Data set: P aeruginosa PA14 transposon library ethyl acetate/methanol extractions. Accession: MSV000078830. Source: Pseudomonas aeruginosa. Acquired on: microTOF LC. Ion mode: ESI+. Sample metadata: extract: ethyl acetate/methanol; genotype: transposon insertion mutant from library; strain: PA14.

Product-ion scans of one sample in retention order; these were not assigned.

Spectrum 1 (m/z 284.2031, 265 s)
#m/z (Th)|rel_int
146.061|194
158.060|338
159.068|623
160.075|238
162.055|199
172.075|404
175.063|256
183.068|417
184.077|707
185.085|261
186.059|396
198.092|999
212.106|203
226.123|186

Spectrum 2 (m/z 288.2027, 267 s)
#m/z (Th)|rel_int
158.061|156
159.069|999
160.071|116
162.056|257
172.075|242
173.081|61
175.062|165
176.069|72
184.076|106
185.084|54
186.090|401
198.091|125
270.186|57
286.180|269

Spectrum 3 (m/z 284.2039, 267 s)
#m/z (Th)|rel_int
158.062|284
159.069|564
162.056|260
172.074|344
175.063|341
183.068|256
184.076|650
185.084|299
186.066|281
198.090|999
212.105|214
226.123|217
240.139|205
284.200|275

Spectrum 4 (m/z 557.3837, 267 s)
#m/z (Th)|rel_int
157.127|56
270.185|999
271.184|270
272.202|917
273.202|112
284.188|55
286.181|319
287.177|69
288.196|747
289.198|118
292.165|46
300.203|80
330.368|58
437.103|47

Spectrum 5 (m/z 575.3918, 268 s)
#m/z (Th)|rel_int
170.054|40
286.181|584
287.176|78
288.197|999
289.203|208

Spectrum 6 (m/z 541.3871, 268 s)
#m/z (Th)|rel_int
270.185|999
271.186|141
272.201|552
273.201|98
286.182|93
441.994|71
520.629|56

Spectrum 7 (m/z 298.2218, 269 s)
#m/z (Th)|rel_int
132.087|95
158.057|109
159.069|999
160.076|308
171.062|95
172.076|798
184.080|139
186.092|130
188.067|139
198.088|163
199.104|166
212.110|186
282.180|148
296.204|216

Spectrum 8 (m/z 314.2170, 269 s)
#m/z (Th)|rel_int
154.066|208
158.059|228
159.069|999
162.051|282
172.074|268
175.064|402
176.066|275
182.096|201
186.108|282
188.080|369
196.074|295
226.125|221
296.219|201
312.202|228

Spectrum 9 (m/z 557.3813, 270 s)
#m/z (Th)|rel_int
199.104|46
254.064|46
261.277|40
270.188|685
271.188|343
272.199|837
273.206|116
274.199|40
286.180|999
287.183|130
288.200|487
289.207|95
300.192|40
470.998|43

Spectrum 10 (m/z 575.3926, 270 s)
#m/z (Th)|rel_int
160.089|44
198.090|44
286.178|664
287.182|214
288.195|999
289.197|113

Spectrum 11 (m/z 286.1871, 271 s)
#m/z (Th)|rel_int
158.062|254
159.069|999
160.076|115
162.056|275
172.076|312
175.063|249
183.067|176
184.077|553
185.082|167
186.087|251
198.092|630
199.097|153
212.106|126
240.138|128

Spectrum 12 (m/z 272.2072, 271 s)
#m/z (Th)|rel_int
158.060|19
159.069|421
160.074|62
168.082|58
172.077|197
173.083|32
175.064|51
184.077|318
185.084|222
186.089|98
188.072|20
198.092|28
270.186|450
272.203|999

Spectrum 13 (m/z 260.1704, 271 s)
#m/z (Th)|rel_int
146.061|150
147.069|201
159.070|44
174.055|50
175.065|999
176.064|174
186.055|215
188.071|272
189.077|48
202.078|50
258.149|163

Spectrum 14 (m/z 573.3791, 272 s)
#m/z (Th)|rel_int
286.181|999
287.182|117
288.197|678
289.202|75

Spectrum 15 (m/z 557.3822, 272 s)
#m/z (Th)|rel_int
171.053|61
185.085|94
198.090|94
270.186|999
271.190|271
272.200|928
273.205|157
284.205|100
286.180|993
287.178|163
288.194|633
298.211|104
362.099|63
427.851|73

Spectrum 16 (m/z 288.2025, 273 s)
#m/z (Th)|rel_int
158.061|177
159.068|999
160.073|182
162.056|356
172.076|274
175.064|421
183.068|176
184.077|417
185.081|163
186.088|369
188.069|168
198.093|511
199.096|153
286.181|845

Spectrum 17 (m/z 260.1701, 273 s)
#m/z (Th)|rel_int
130.069|69
146.059|143
147.067|286
175.062|999
176.065|114
186.055|232
187.059|41
188.069|182
190.079|47
202.083|45
258.148|166

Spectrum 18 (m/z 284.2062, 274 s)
#m/z (Th)|rel_int
158.061|173
159.069|826
160.076|177
162.055|214
172.076|280
175.064|156
183.069|277
184.075|727
185.083|308
186.059|231
198.092|999
199.096|149
212.108|156
240.142|130

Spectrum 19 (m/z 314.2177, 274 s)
#m/z (Th)|rel_int
146.059|266
158.060|211
159.068|999
162.055|419
172.075|498
175.063|314
184.077|369
185.082|221
186.096|171
188.072|306
198.090|163
230.117|158
296.196|179
312.203|150

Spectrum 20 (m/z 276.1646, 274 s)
#m/z (Th)|rel_int
146.064|77
147.068|132
159.067|57
160.071|145
162.055|48
173.078|165
174.077|86
175.064|656
176.065|110
188.070|139
189.076|68
202.084|70
273.205|486
274.186|999

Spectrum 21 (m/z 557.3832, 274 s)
#m/z (Th)|rel_int
160.081|40
198.093|53
270.072|48
270.185|999
271.189|140
272.202|616
273.203|128
284.196|125
285.203|52
286.181|419
287.182|84
288.198|404
289.200|71

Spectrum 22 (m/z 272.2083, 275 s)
#m/z (Th)|rel_int
159.069|999
160.073|156
168.081|97
172.077|537
173.081|110
184.077|880
185.083|508
186.090|179
198.091|66
270.187|929

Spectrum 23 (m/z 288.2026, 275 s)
#m/z (Th)|rel_int
146.062|77
158.061|79
159.068|999
160.072|94
162.056|314
172.075|289
175.064|354
176.065|117
184.077|184
186.090|370
188.071|149
198.091|180
270.186|68
286.182|404

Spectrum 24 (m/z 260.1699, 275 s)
#m/z (Th)|rel_int
146.061|112
147.067|190
159.068|40
162.054|56
175.063|999
176.068|73
186.058|112
188.071|159
189.077|104
258.149|131

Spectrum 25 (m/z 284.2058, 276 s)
#m/z (Th)|rel_int
146.063|158
158.061|130
159.069|999
160.075|163
162.056|220
172.073|193
174.056|273
175.062|486
183.070|235
184.077|388
185.084|166
186.055|393
198.091|696
240.144|106

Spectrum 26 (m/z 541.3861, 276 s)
#m/z (Th)|rel_int
270.184|999
271.189|146
272.200|921
273.206|162

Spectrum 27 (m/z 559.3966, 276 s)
#m/z (Th)|rel_int
270.185|868
271.191|138
272.199|999
273.202|307
274.174|57
285.201|75
286.180|69
288.194|804
289.196|113
300.192|60

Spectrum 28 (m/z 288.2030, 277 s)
#m/z (Th)|rel_int
147.067|61
158.060|113
159.069|999
160.072|151
162.056|286
172.076|242
173.081|52
175.063|281
176.068|54
186.091|389
188.072|79
200.105|42
270.185|66
286.182|91

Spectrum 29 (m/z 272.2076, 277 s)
#m/z (Th)|rel_int
158.061|52
159.069|999
160.073|169
168.081|92
172.076|402
173.080|82
184.076|327
185.083|260
186.089|110
270.186|536

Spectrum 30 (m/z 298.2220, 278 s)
#m/z (Th)|rel_int
130.067|49
146.060|46
159.068|999
160.072|226
172.077|877
173.080|256
184.074|71
185.083|52
186.091|158
198.091|156
199.094|51
212.110|48
296.202|153

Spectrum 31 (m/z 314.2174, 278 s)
#m/z (Th)|rel_int
158.059|194
159.068|999
160.076|203
162.057|326
172.078|629
173.079|189
175.063|169
184.076|467
185.084|280
188.069|179
198.090|135
202.081|121
212.109|188
216.102|155

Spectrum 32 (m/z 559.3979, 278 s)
#m/z (Th)|rel_int
270.183|372
271.191|96
272.201|999
273.204|176
274.202|53
286.182|41
288.195|872
289.196|220
298.212|77

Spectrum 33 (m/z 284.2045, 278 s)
#m/z (Th)|rel_int
146.057|151
159.069|999
162.054|287
172.076|339
174.053|249
175.063|939
176.071|168
184.075|370
185.081|179
186.062|901
188.076|193
198.090|435
199.099|148
284.201|280

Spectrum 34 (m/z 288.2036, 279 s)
#m/z (Th)|rel_int
158.060|90
159.069|999
160.072|139
162.056|285
172.076|207
173.083|59
175.064|301
176.068|55
186.090|337
187.092|41
188.071|106
214.124|49
270.184|58
286.182|85

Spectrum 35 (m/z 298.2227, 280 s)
#m/z (Th)|rel_int
130.067|65
158.063|48
159.069|999
160.072|149
172.076|850
173.081|281
175.059|47
184.075|53
185.080|75
186.090|94
198.091|88
199.102|57
210.085|69
296.201|147

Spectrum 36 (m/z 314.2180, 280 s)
#m/z (Th)|rel_int
158.061|328
159.069|999
160.077|221
162.055|336
172.076|655
175.065|301
176.070|190
183.072|157
184.076|321
186.090|152
188.075|160
198.089|216
216.106|285
296.200|270

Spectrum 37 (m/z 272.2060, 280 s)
#m/z (Th)|rel_int
147.067|78
159.069|907
160.071|198
168.079|78
172.075|526
173.080|135
175.062|457
184.076|663
185.083|455
186.086|209
187.093|119
188.075|55
198.088|55
270.184|999

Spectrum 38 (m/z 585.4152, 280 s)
#m/z (Th)|rel_int
201.004|41
270.184|97
288.199|526
289.207|107
296.203|145
297.213|59
298.216|999
299.225|185
300.189|88
314.210|109
425.757|47
432.531|49
569.168|52

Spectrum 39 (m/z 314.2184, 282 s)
#m/z (Th)|rel_int
158.059|234
159.068|999
160.075|212
162.057|176
172.075|503
173.080|87
175.063|160
176.069|132
184.077|233
198.093|115
202.086|81
212.108|85
216.103|101
296.200|160

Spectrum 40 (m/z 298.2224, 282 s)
#m/z (Th)|rel_int
158.060|65
159.068|999
160.072|148
172.077|721
173.082|286
183.074|54
184.074|151
185.087|77
186.089|147
196.074|86
198.092|74
199.098|48
200.102|65
296.202|156

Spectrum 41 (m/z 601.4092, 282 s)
#m/z (Th)|rel_int
159.063|69
160.065|88
200.102|62
230.118|69
243.080|61
288.097|88
288.197|533
289.200|172
312.202|76
313.185|61
314.211|999
315.213|349
317.210|59
503.252|69

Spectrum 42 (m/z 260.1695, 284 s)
#m/z (Th)|rel_int
133.051|82
146.060|115
147.070|208
174.053|54
175.063|999
176.068|134
186.054|148
187.060|60
188.071|190
189.077|74
258.149|113

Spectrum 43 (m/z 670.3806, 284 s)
#m/z (Th)|rel_int
101.058|178
127.002|139
129.035|170
183.994|155
187.024|151
211.126|364
245.035|128
305.126|190
315.108|999
333.108|186
379.254|163
381.265|879
503.246|275
527.323|414

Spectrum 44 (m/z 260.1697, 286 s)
#m/z (Th)|rel_int
146.059|68
147.069|123
159.069|43
162.055|29
175.064|441
176.067|74
186.054|66
188.072|94
189.080|71
258.148|81
260.167|999

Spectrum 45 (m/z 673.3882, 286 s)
#m/z (Th)|rel_int
134.996|56
211.128|189
263.115|89
297.149|57
315.107|505
357.180|77
381.260|999
382.267|294
503.249|235
504.259|68
505.243|81
527.319|223
528.326|92
673.378|951

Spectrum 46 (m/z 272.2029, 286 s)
#m/z (Th)|rel_int
146.057|157
159.069|923
160.073|187
168.079|96
172.076|288
173.081|88
175.064|280
184.076|453
185.078|362
186.057|134
188.074|129
189.077|119
270.187|414
272.200|999

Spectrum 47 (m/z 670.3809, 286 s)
#m/z (Th)|rel_int
153.126|188
168.041|198
169.042|335
211.136|512
245.030|456
263.032|208
299.121|243
315.107|999
381.260|918
382.261|203
409.180|238
433.258|218
503.260|558
527.319|700

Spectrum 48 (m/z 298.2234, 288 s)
#m/z (Th)|rel_int
158.062|46
159.068|999
160.074|143
172.076|785
173.082|165
184.075|70
185.080|49
186.091|95
198.092|72
199.097|43
200.105|44
296.199|179

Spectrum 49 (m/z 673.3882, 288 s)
#m/z (Th)|rel_int
169.047|123
176.998|123
211.130|330
257.060|92
263.052|119
295.156|114
315.107|999
316.108|101
333.110|88
357.191|237
381.261|859
382.260|424
503.247|367
527.318|358

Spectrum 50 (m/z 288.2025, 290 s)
#m/z (Th)|rel_int
146.061|108
147.069|115
159.068|69
175.064|999
176.067|140
186.056|265
188.070|355
189.077|86
202.089|42
286.183|234

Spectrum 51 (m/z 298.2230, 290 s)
#m/z (Th)|rel_int
159.068|999
160.071|130
172.077|725
173.081|189
174.082|48
184.076|77
186.090|98
198.094|65
296.203|65

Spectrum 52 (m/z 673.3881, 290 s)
#m/z (Th)|rel_int
171.137|82
211.128|169
314.212|95
315.106|901
316.111|117
329.118|100
357.180|134
381.263|999
382.257|288
503.245|407
504.257|236
527.314|288
528.334|111
538.222|93

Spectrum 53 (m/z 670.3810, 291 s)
#m/z (Th)|rel_int
85.032|234
159.000|148
169.042|164
189.148|176
203.016|312
211.123|199
287.032|172
315.103|507
329.130|199
357.191|195
381.260|999
382.263|152
503.248|425
527.319|445

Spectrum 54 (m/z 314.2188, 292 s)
#m/z (Th)|rel_int
158.061|303
159.069|999
160.075|316
162.055|354
172.076|699
173.081|201
175.064|440
176.070|179
184.077|283
186.092|178
188.071|289
198.091|256
202.088|217
296.203|204

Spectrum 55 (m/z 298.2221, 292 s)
#m/z (Th)|rel_int
159.069|703
160.073|165
172.075|999
173.086|216
175.066|120
176.068|79
183.071|217
184.079|231
185.083|151
186.090|98
196.076|103
198.090|101
210.090|193
296.200|403

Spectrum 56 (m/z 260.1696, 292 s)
#m/z (Th)|rel_int
130.066|46
146.061|197
147.070|110
160.073|41
175.063|999
176.069|83
177.069|49
186.052|101
187.061|62
188.069|257
201.095|40
258.151|102

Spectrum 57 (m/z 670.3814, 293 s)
#m/z (Th)|rel_int
101.058|86
129.052|142
167.000|76
203.025|173
211.130|378
239.091|108
315.107|753
329.131|73
357.188|75
381.259|999
441.076|71
503.253|192
527.318|350
537.233|162

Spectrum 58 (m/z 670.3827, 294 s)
#m/z (Th)|rel_int
85.033|150
147.062|81
153.127|85
171.136|169
201.008|84
211.129|143
263.049|114
315.104|838
381.263|999
391.166|153
409.170|156
503.247|307
527.322|281
537.224|172

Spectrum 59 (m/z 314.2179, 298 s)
#m/z (Th)|rel_int
146.061|359
158.060|164
159.068|801
160.072|207
162.054|190
172.075|300
174.054|266
175.063|999
184.075|320
186.086|131
188.070|644
189.071|164
198.090|251
312.227|346

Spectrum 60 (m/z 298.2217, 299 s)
#m/z (Th)|rel_int
159.069|999
160.072|150
168.080|85
172.074|788
173.079|104
176.067|69
184.076|794
185.083|795
186.087|164
187.096|72
198.088|121
199.097|65
210.087|67
296.203|157

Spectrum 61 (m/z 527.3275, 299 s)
#m/z (Th)|rel_int
169.044|144
186.092|70
187.053|165
211.130|753
211.216|76
229.135|159
269.113|76
357.190|698
358.194|119
381.259|613
382.257|182
416.222|68
433.241|72
527.322|999

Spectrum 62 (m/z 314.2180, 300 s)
#m/z (Th)|rel_int
146.060|223
159.068|988
160.070|215
162.055|453
172.078|483
174.052|534
175.062|999
184.074|270
186.063|321
188.072|931
198.091|273
210.088|194
245.105|194
312.230|530

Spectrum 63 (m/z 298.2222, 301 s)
#m/z (Th)|rel_int
159.068|999
160.069|66
168.080|169
172.075|691
173.081|78
183.070|75
184.075|801
185.082|467
186.088|263
198.088|123
210.091|59
211.097|119
214.121|41
296.199|91

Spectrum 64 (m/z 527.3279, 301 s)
#m/z (Th)|rel_int
169.049|146
201.004|61
211.130|595
212.137|127
263.045|94
287.139|72
308.711|65
331.133|72
347.107|61
357.188|503
358.197|138
381.260|999
382.278|153
426.230|107

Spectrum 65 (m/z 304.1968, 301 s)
#m/z (Th)|rel_int
137.033|100
147.066|100
159.060|143
160.071|186
174.069|97
175.061|962
176.068|230
178.050|186
186.092|100
188.068|310
202.053|103
301.235|999
302.228|423
304.197|236

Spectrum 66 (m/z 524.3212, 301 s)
#m/z (Th)|rel_int
109.099|111
171.145|103
185.084|103
203.020|103
211.134|845
215.096|111
237.930|164
276.122|118
331.144|107
349.144|139
357.187|482
358.191|136
381.259|999
397.219|107

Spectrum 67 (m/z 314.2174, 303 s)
#m/z (Th)|rel_int
146.060|283
147.068|197
159.066|765
162.057|247
172.079|285
174.053|256
175.064|999
176.064|229
184.075|322
186.086|171
188.072|566
189.074|216
198.090|200
312.226|191

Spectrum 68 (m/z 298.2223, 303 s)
#m/z (Th)|rel_int
145.048|59
159.069|877
160.072|285
168.083|94
172.076|616
173.077|147
184.075|999
185.082|731
186.088|359
196.083|55
198.093|154
199.102|69
210.089|123
296.204|80

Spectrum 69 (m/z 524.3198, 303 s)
#m/z (Th)|rel_int
71.049|145
82.073|122
153.128|157
169.048|197
187.059|189
201.013|107
211.128|999
263.145|139
287.125|136
305.124|235
331.138|113
357.186|990
381.261|773
415.235|122

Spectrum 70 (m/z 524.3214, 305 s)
#m/z (Th)|rel_int
153.126|372
169.048|175
182.991|194
187.049|270
211.130|895
227.087|246
245.033|148
245.116|148
263.108|283
287.108|243
357.187|725
358.190|120
381.263|999
391.163|141

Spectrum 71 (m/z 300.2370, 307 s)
#m/z (Th)|rel_int
158.063|25
159.069|316
160.072|27
168.081|45
172.077|126
173.078|55
175.064|30
184.077|239
185.083|133
186.090|75
198.092|30
298.217|510
300.233|999

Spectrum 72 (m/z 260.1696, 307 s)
#m/z (Th)|rel_int
146.060|235
147.068|512
160.089|44
172.072|53
174.983|49
175.062|999
176.068|112
186.059|199
188.071|197
189.076|61
242.144|47
257.880|57
258.152|184

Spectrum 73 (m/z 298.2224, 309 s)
#m/z (Th)|rel_int
158.060|47
159.069|999
168.079|81
172.077|466
173.083|150
175.062|45
184.077|702
185.083|693
186.093|247
187.096|43
198.094|101

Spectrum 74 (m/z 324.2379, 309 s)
#m/z (Th)|rel_int
85.027|222
120.046|231
146.028|266
159.065|679
172.071|542
173.058|246
184.077|669
185.088|345
190.029|709
198.093|999
199.096|320
211.102|241
214.122|231
214.256|222

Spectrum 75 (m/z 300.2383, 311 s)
#m/z (Th)|rel_int
159.070|367
160.072|71
168.083|51
172.077|260
173.083|70
184.078|338
185.083|220
186.089|71
298.218|999

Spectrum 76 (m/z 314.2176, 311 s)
#m/z (Th)|rel_int
146.062|92
147.069|86
159.068|249
162.054|80
172.075|87
174.056|92
175.063|310
176.068|44
184.075|82
185.080|45
188.069|155
245.104|93
296.206|37
314.213|999

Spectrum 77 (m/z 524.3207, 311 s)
#m/z (Th)|rel_int
153.127|322
169.044|135
171.137|130
211.133|846
221.026|104
245.029|96
245.106|101
263.043|171
281.128|109
287.122|164
357.187|467
358.176|109
381.260|999
384.186|101

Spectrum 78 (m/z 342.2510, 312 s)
#m/z (Th)|rel_int
159.070|999
160.071|211
172.074|543
183.067|131
184.065|140
188.071|530
196.077|169
200.096|134
212.111|125
230.114|169
263.115|160
323.225|118
324.227|268
340.230|290

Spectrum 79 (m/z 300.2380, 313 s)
#m/z (Th)|rel_int
130.066|17
145.048|12
159.068|248
160.077|20
168.084|24
172.075|148
173.083|36
184.076|104
185.085|51
186.089|36
198.091|15
298.217|286
300.234|999

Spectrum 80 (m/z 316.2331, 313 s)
#m/z (Th)|rel_int
146.061|174
158.059|77
159.069|419
160.073|152
162.054|203
172.078|244
175.063|355
176.069|87
186.090|147
188.070|204
189.074|90
198.092|57
245.110|63
314.213|999

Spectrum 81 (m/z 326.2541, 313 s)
#m/z (Th)|rel_int
128.053|137
146.034|191
159.070|655
160.077|272
172.074|999
173.081|251
184.076|355
185.082|207
186.093|187
190.034|251
198.093|386
199.097|375
200.106|160
324.232|981

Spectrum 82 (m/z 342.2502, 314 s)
#m/z (Th)|rel_int
130.066|65
159.069|263
160.075|119
172.076|200
176.068|128
184.078|107
186.089|108
198.089|108
199.105|80
200.110|96
212.110|69
324.228|113
340.229|210
342.245|999

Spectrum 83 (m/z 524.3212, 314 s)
#m/z (Th)|rel_int
158.994|81
161.010|124
177.015|96
185.008|126
187.058|102
211.131|699
227.085|133
245.037|104
245.102|189
263.047|141
357.188|780
381.261|999
409.170|96
415.240|117

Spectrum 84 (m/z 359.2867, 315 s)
#m/z (Th)|rel_int
81.070|182
83.081|120
93.070|443
94.077|93
97.068|315
98.069|69
107.087|72
109.099|83
111.114|176
115.077|72
119.091|77
135.122|275
153.128|999
171.143|468

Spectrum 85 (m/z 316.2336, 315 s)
#m/z (Th)|rel_int
146.061|49
147.065|33
158.060|27
159.069|241
160.071|34
162.057|92
172.075|50
175.062|130
176.068|21
186.090|90
188.074|22
298.215|32
314.214|229
316.229|999

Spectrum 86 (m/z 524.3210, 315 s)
#m/z (Th)|rel_int
153.126|414
169.048|107
171.141|273
185.013|97
185.085|117
211.132|725
245.035|109
245.102|157
263.041|122
305.136|90
331.152|164
357.190|954
381.260|999
397.225|126

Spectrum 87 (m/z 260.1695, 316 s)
#m/z (Th)|rel_int
118.064|27
146.057|70
147.066|79
148.070|33
159.067|22
161.050|26
172.078|41
175.063|410
176.069|63
186.057|91
187.057|27
188.069|72
198.078|23
260.167|999

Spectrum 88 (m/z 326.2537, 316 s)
#m/z (Th)|rel_int
146.027|263
156.082|103
159.067|749
160.074|263
172.074|999
173.081|305
180.053|105
183.065|93
184.073|368
185.084|185
190.035|511
198.088|255
199.098|105
324.234|766

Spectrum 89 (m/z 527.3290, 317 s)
#m/z (Th)|rel_int
169.040|113
187.064|45
203.024|48
211.130|602
212.132|82
227.093|51
258.143|48
263.117|75
305.127|90
357.189|999
358.190|111
381.261|910
382.265|211
433.242|59

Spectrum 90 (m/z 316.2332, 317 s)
#m/z (Th)|rel_int
146.058|142
159.068|999
162.054|307
172.073|280
173.076|78
175.062|423
176.067|156
186.090|242
188.069|213
214.127|89
245.108|88
256.171|101
298.223|97
314.212|700

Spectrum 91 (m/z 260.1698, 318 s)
#m/z (Th)|rel_int
119.073|48
146.058|73
147.066|123
148.079|72
159.066|53
161.042|44
172.071|40
175.063|999
176.067|87
186.057|193
188.077|75
258.150|84
